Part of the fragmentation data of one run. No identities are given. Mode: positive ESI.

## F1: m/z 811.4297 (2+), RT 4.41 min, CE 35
308.3763 / 3
439.3422 / 3
666.1445 / 13
666.9443 / 6
680.2947 / 46
680.9819 / 15
722.7826 / 12
723.5342 / 3
728.0740 / 6
728.8494 / 2
736.7089 / 100
737.5178 / 44
780.1265 / 3
788.5526 / 18
793.8326 / 11
794.4883 / 2
802.1436 / 7
994.6271 / 3
995.5123 / 6
1065.4218 / 5
1066.4122 / 7
1067.6010 / 4
1164.6655 / 12
1165.5197 / 21
1166.6350 / 5
1221.6660 / 5
1222.5914 / 9
1223.5264 / 2
1359.7162 / 2

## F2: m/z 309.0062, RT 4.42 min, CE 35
175.0135 / 4
176.0620 / 4
181.1959 / 4
201.9777 / 13
202.9610 / 18
209.1497 / 9
210.1788 / 10
238.9371 / 4
244.1306 / 12
245.0525 / 78
246.1016 / 13
265.9355 / 11
266.9593 / 35
280.0824 / 11
281.0154 / 100

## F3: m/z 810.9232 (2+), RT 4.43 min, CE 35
308.2153 / 3
364.2952 / 3
421.0574 / 2
439.2189 / 2
456.1573 / 5
538.2640 / 5
555.3384 / 2
666.0747 / 19
667.0870 / 3
670.7448 / 2
680.0002 / 94
680.8796 / 8
691.0060 / 2
722.6851 / 25
723.4781 / 4
727.5903 / 11
728.3558 / 4
736.3322 / 100
736.9591 / 84
780.3640 / 3
788.0945 / 25
788.9807 / 3
793.2587 / 8
793.9307 / 3
801.6974 / 5
994.4064 / 6
995.3583 / 3
1065.4097 / 14
1066.3125 / 6
1164.5330 / 27
1165.5297 / 19
1221.5001 / 14
1222.5090 / 7
1223.6089 / 3

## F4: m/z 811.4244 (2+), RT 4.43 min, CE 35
308.2490 / 3
666.2104 / 15
667.0179 / 3
680.1922 / 42
680.9337 / 18
722.7568 / 15
723.5306 / 6
728.0252 / 7
736.7651 / 100
737.4708 / 32
788.5101 / 24
789.5945 / 3
793.3654 / 3
794.0075 / 8
802.0494 / 5
994.4370 / 3
995.4817 / 3
1065.5110 / 5
1066.4502 / 8
1067.4333 / 2
1164.5718 / 8
1165.4917 / 17
1166.5444 / 6
1221.6302 / 4
1222.4718 / 8
1223.4564 / 3

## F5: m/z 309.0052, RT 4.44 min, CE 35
174.9228 / 5
176.0314 / 6
181.1749 / 3
201.9820 / 13
202.9955 / 24
209.1383 / 9
210.1104 / 11
217.0608 / 2
224.0980 / 3
239.0389 / 2
244.0005 / 10
245.0773 / 100
246.0931 / 14
265.9107 / 11
266.9742 / 30
280.2158 / 15
281.0445 / 100

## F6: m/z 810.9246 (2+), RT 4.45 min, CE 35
626.3732 / 2
657.3876 / 2
666.0927 / 20
679.8624 / 27
680.4633 / 31
722.6244 / 12
723.5051 / 4
728.0880 / 5
736.5785 / 100
737.4969 / 14
788.0314 / 23
789.0260 / 3
793.1429 / 8
793.9185 / 5
801.5444 / 3
994.3854 / 5
995.4321 / 2
1065.5203 / 8
1066.5686 / 4
1164.5737 / 17
1165.6157 / 10
1166.7540 / 3
1221.4851 / 7
1222.5415 / 6

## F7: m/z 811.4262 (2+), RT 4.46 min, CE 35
308.2113 / 2
666.1545 / 12
666.9886 / 5
680.2465 / 53
680.9595 / 15
723.0596 / 15
727.7511 / 4
728.3900 / 4
736.4078 / 22
737.0451 / 100
737.9214 / 6
788.4800 / 24
793.2833 / 5
794.0657 / 7
801.9415 / 4
994.3960 / 3
995.3728 / 4
1065.3995 / 4
1066.4982 / 6
1164.4978 / 8
1165.4891 / 15
1166.4513 / 5
1221.4995 / 3
1222.5525 / 7
1223.6146 / 3

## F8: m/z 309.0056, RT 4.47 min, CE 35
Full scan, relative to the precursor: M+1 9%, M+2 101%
175.0314 / 5
176.0928 / 5
181.1380 / 2
201.9534 / 11
203.0575 / 22
209.0963 / 9
210.1392 / 10
216.9939 / 2
244.0569 / 9
245.0601 / 88
246.0436 / 14
265.9215 / 10
267.0162 / 31
280.1123 / 11
281.0510 / 100

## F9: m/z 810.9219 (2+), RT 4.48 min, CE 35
308.2854 / 4
421.1640 / 2
439.2345 / 3
456.2040 / 3
538.3896 / 3
555.3304 / 3
666.0622 / 22
671.7136 / 2
680.1102 / 79
681.9521 / 3
722.5721 / 17
723.4570 / 4
727.8552 / 6
736.3185 / 100
736.9395 / 72
780.3434 / 2
788.0109 / 31
789.0560 / 6
792.9722 / 8
793.8959 / 7
795.1387 / 2
801.5036 / 4
994.3951 / 7
995.4902 / 4
1065.4865 / 13
1066.5317 / 5
1164.4795 / 26
1165.4854 / 17
1221.4294 / 13
1222.5154 / 5
1223.6228 / 3
1358.5834 / 2

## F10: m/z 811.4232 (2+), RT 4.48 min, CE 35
308.2584 / 3
421.3171 / 3
555.3712 / 2
666.1517 / 19
666.8267 / 3
671.4759 / 2
679.7978 / 11
680.4914 / 60
681.4977 / 4
722.9911 / 12
724.0128 / 3
728.0773 / 8
736.7933 / 100
737.4905 / 40
788.5182 / 29
793.5901 / 12
794.5015 / 5
802.2267 / 7
994.6230 / 2
995.4446 / 4
1065.5015 / 3
1066.5684 / 8
1164.5396 / 11
1165.5873 / 25
1166.5405 / 7
1221.4639 / 3
1222.4805 / 7
1223.5979 / 4

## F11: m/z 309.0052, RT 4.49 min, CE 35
174.9622 / 6
176.0067 / 6
181.1483 / 2
202.0036 / 12
203.0550 / 21
209.1452 / 7
210.1223 / 9
239.0468 / 2
244.1104 / 10
245.0706 / 91
246.0715 / 13
265.9017 / 9
266.9243 / 28
280.0221 / 11
281.0319 / 100

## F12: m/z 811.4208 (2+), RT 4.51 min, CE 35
308.2329 / 2
456.1505 / 2
666.1960 / 11
666.9664 / 4
680.2200 / 46
680.9262 / 18
722.8215 / 15
723.5639 / 5
727.6634 / 3
728.4941 / 4
736.7643 / 100
737.5410 / 30
780.2977 / 2
788.3214 / 18
789.0234 / 10
793.6468 / 9
794.6044 / 3
802.2636 / 3
994.5402 / 3
995.4829 / 4
1065.4786 / 3
1066.4890 / 8
1164.4775 / 7
1165.4868 / 23
1166.4697 / 7
1221.5531 / 5
1222.5405 / 8
1223.6034 / 3

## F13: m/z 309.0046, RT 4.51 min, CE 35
175.0122 / 6
175.9260 / 4
181.1089 / 4
201.9609 / 12
203.0476 / 20
209.0928 / 7
210.1295 / 12
239.0653 / 3
244.2585 / 14
245.1327 / 86
246.1413 / 13
265.9490 / 14
266.9518 / 31
280.1761 / 18
281.0485 / 100

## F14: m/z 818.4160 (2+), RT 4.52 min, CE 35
308.3355 / 4
439.8965 / 5
441.8409 / 5
455.3212 / 4
472.2040 / 5
571.3023 / 6
665.8026 / 11
666.4484 / 7
680.0096 / 61
687.4153 / 5
688.1328 / 4
698.8777 / 3
722.5546 / 16
727.7304 / 4
736.2607 / 48
736.8730 / 28
744.1895 / 13
744.8791 / 7
777.7523 / 37
778.4185 / 15
786.5763 / 100
796.0272 / 3
801.0884 / 15
801.8511 / 6
808.2498 / 5
994.3665 / 7
995.5150 / 4
1065.4573 / 17
1066.5874 / 5
1136.6726 / 4
1164.5194 / 40
1165.5404 / 17
1221.4656 / 17
1222.6191 / 8
1358.7256 / 8
1359.6306 / 3

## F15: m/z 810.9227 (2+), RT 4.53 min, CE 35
308.2518 / 4
456.3792 / 2
665.7807 / 7
666.5350 / 8
680.0743 / 49
680.9699 / 7
722.4821 / 12
723.3255 / 3
728.1587 / 5
736.5811 / 100
737.4678 / 10
788.0690 / 21
788.9788 / 3
793.2383 / 9
794.1131 / 3
994.5178 / 4
995.5588 / 2
1065.4498 / 7
1066.5249 / 5
1164.4561 / 15
1165.4897 / 9
1221.4594 / 9
1222.5471 / 3

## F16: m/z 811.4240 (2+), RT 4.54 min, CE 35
308.3273 / 4
666.2153 / 17
667.0097 / 5
679.8962 / 30
680.5812 / 52
681.4571 / 3
722.7662 / 18
723.5172 / 5
728.0269 / 9
728.8270 / 3
736.4735 / 64
737.0972 / 100
788.2376 / 25
788.9113 / 8
793.2548 / 6
794.0465 / 8
801.6943 / 4
802.3092 / 4
994.4079 / 4
995.4383 / 4
1065.4312 / 7
1066.5146 / 10
1067.5220 / 3
1164.5066 / 15
1165.5178 / 18
1166.4651 / 7
1221.4707 / 6
1222.5718 / 10
1223.5392 / 3
1359.4860 / 2

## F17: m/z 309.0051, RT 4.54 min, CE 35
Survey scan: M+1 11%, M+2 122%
175.0161 / 3
176.0674 / 7
181.0806 / 2
201.9861 / 10
202.9636 / 22
209.1065 / 10
210.1265 / 7
244.0270 / 8
245.0544 / 79
246.1646 / 13
265.9158 / 11
266.9364 / 32
280.0224 / 10
281.0192 / 100

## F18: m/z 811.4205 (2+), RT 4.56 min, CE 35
308.2952 / 2
665.7720 / 4
666.6308 / 13
680.4014 / 60
681.4009 / 3
722.4113 / 2
723.0667 / 14
728.1882 / 6
736.4332 / 24
737.0453 / 100
738.0078 / 5
788.4837 / 24
793.7187 / 11
802.0228 / 4
994.5344 / 2
995.5231 / 4
1065.5471 / 5
1066.4763 / 8
1067.4939 / 2
1164.5068 / 8
1165.5282 / 19
1166.4724 / 7
1221.5459 / 3
1222.5621 / 8
1223.4515 / 3

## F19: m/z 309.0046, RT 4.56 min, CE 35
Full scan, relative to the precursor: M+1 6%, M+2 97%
174.9746 / 4
176.1386 / 5
202.0230 / 10
203.0530 / 24
209.1196 / 9
210.1945 / 9
239.0463 / 3
244.0594 / 11
245.0700 / 94
246.1186 / 12
265.9016 / 10
266.8975 / 38
280.0644 / 11
280.9673 / 100

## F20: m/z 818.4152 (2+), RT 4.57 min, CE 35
308.1786 / 3
440.0773 / 4
472.3521 / 6
554.2445 / 3
571.1745 / 3
642.3242 / 5
665.9627 / 23
679.8675 / 39
680.4886 / 14
687.7701 / 6
722.3810 / 5
722.9818 / 5
727.6868 / 3
736.2360 / 50
736.9620 / 20
744.5181 / 14
764.3627 / 3
777.8188 / 40
778.4954 / 12
786.5131 / 100
800.7179 / 9
801.4282 / 9
808.3438 / 4
809.3961 / 4
994.3728 / 12
995.3484 / 3
1065.4113 / 19
1066.4193 / 11
1136.5615 / 4
1164.4785 / 40
1165.6276 / 20
1180.4318 / 3
1221.4568 / 13
1222.6005 / 6
1358.5206 / 9
1359.6919 / 3

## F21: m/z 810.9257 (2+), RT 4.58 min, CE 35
308.1712 / 3
666.0509 / 15
671.1472 / 3
679.7693 / 29
680.4865 / 23
722.6003 / 11
727.7623 / 3
728.7469 / 3
736.5648 / 100
737.4396 / 9
788.1752 / 22
793.1625 / 7
793.7745 / 3
801.4358 / 3
994.4504 / 4
995.5745 / 3
1065.5056 / 6
1066.5094 / 4
1164.5337 / 18
1165.5920 / 8
1166.5734 / 2
1221.4625 / 7
1222.5508 / 5

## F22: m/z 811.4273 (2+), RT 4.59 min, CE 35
308.3410 / 3
456.2960 / 2
666.2308 / 15
666.9772 / 4
671.7430 / 3
680.2189 / 71
680.9764 / 20
682.9286 / 3
722.7742 / 20
723.5751 / 6
728.0100 / 5
736.7593 / 100
737.4980 / 43
780.3609 / 2
788.3377 / 20
789.0483 / 8
793.6749 / 14
801.9595 / 2
994.4551 / 3
995.4927 / 4
1065.3844 / 6
1066.5851 / 5
1164.4556 / 10
1165.5349 / 22
1166.6375 / 6
1221.4314 / 4
1222.5048 / 9
1223.5154 / 4

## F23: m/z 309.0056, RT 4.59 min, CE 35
175.0774 / 4
176.1180 / 4
181.0925 / 3
201.9850 / 10
202.9791 / 24
209.0206 / 9
210.1880 / 8
244.0031 / 7
245.0378 / 89
246.1277 / 13
265.9669 / 11
266.9475 / 30
279.9908 / 10
281.0078 / 100

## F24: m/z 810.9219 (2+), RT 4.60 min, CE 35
308.0699 / 4
666.0546 / 17
666.8913 / 2
680.0569 / 53
680.9791 / 4
722.6640 / 13
728.0069 / 5
736.5641 / 100
737.3648 / 14
788.1230 / 20
788.9212 / 2
793.2576 / 9
994.4687 / 5
995.4944 / 2
1065.4305 / 8
1066.4406 / 3
1164.4458 / 17
1165.4921 / 10
1221.5074 / 7
1222.6016 / 5

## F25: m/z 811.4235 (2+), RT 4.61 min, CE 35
308.1246 / 3
666.2084 / 12
666.9048 / 3
671.6652 / 2
680.2519 / 48
680.9987 / 16
722.3795 / 3
722.9853 / 13
727.8754 / 3
728.4971 / 3
736.7918 / 100
737.4674 / 31
788.4992 / 23
793.6087 / 12
802.0623 / 5
994.5002 / 4
995.5040 / 3
1065.4924 / 4
1066.4230 / 7
1067.2708 / 2
1164.5303 / 7
1165.4998 / 19
1166.4453 / 6
1221.8127 / 4
1222.5854 / 7
1223.5333 / 3
1359.5601 / 2

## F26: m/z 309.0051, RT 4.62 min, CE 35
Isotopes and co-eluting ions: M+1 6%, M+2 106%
175.0065 / 4
176.0220 / 4
181.2071 / 2
201.9843 / 11
203.0727 / 20
209.1090 / 9
210.1362 / 10
239.0682 / 3
244.0660 / 9
245.0609 / 86
246.0020 / 13
266.0341 / 13
266.9649 / 30
280.0208 / 9
281.0469 / 100

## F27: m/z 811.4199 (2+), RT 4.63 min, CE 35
308.2444 / 2
666.2361 / 15
666.9623 / 3
671.2111 / 2
680.1841 / 57
680.9217 / 13
722.7443 / 13
723.5328 / 5
727.6636 / 4
728.5712 / 4
736.6939 / 100
737.4568 / 26
787.9088 / 4
788.5322 / 20
793.2064 / 7
794.0857 / 9
801.7806 / 4
802.6230 / 2
994.4343 / 3
995.5122 / 3
1065.3442 / 6
1066.4333 / 6
1164.5054 / 10
1165.5291 / 17
1166.5704 / 5
1221.5049 / 4
1222.5000 / 9

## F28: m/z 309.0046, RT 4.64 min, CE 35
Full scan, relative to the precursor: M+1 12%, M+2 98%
175.0170 / 5
176.0575 / 7
181.1349 / 4
201.9326 / 14
202.9850 / 21
209.1425 / 11
210.1970 / 9
238.9630 / 3
244.1157 / 13
245.0634 / 96
246.1246 / 14
265.9197 / 12
266.9722 / 34
280.0897 / 11
281.0487 / 100

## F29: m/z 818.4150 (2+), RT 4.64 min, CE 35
308.2939 / 9
440.0689 / 7
441.8368 / 9
455.1763 / 6
472.3004 / 14
533.5145 / 6
571.3177 / 10
642.2009 / 8
665.9675 / 28
679.8311 / 65
680.4870 / 31
688.0698 / 9
722.3564 / 8
722.9779 / 12
727.8666 / 9
735.2867 / 5
736.3038 / 78
736.9930 / 38
744.1891 / 23
744.8478 / 13
777.7838 / 68
778.5147 / 30
786.3404 / 100
786.9577 / 66
795.9510 / 7
801.0258 / 26
808.4313 / 9
994.4795 / 23
995.5170 / 6
1065.4761 / 46
1066.5471 / 12
1164.4514 / 69
1165.6155 / 30
1221.5890 / 27
1358.5760 / 10
1359.4989 / 7

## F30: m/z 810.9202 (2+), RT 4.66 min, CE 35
308.1948 / 3
439.2193 / 2
666.0515 / 13
680.0463 / 55
680.9406 / 4
722.5920 / 14
727.5711 / 4
728.5130 / 3
736.5480 / 100
737.5219 / 6
787.8600 / 13
788.6454 / 9
793.1091 / 6
794.0335 / 4
801.7121 / 3
994.4514 / 4
1065.3768 / 7
1066.5151 / 5
1164.5643 / 21
1165.5874 / 10
1166.6208 / 2
1221.4878 / 7
1222.5426 / 7

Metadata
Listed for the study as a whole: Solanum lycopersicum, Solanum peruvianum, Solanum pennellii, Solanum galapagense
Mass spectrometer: LTQ-FT (Thermo Fisher Scientific)
Sample: organism: Solanum pennellii; cultivar: LA0716; tissue: fruit
Project: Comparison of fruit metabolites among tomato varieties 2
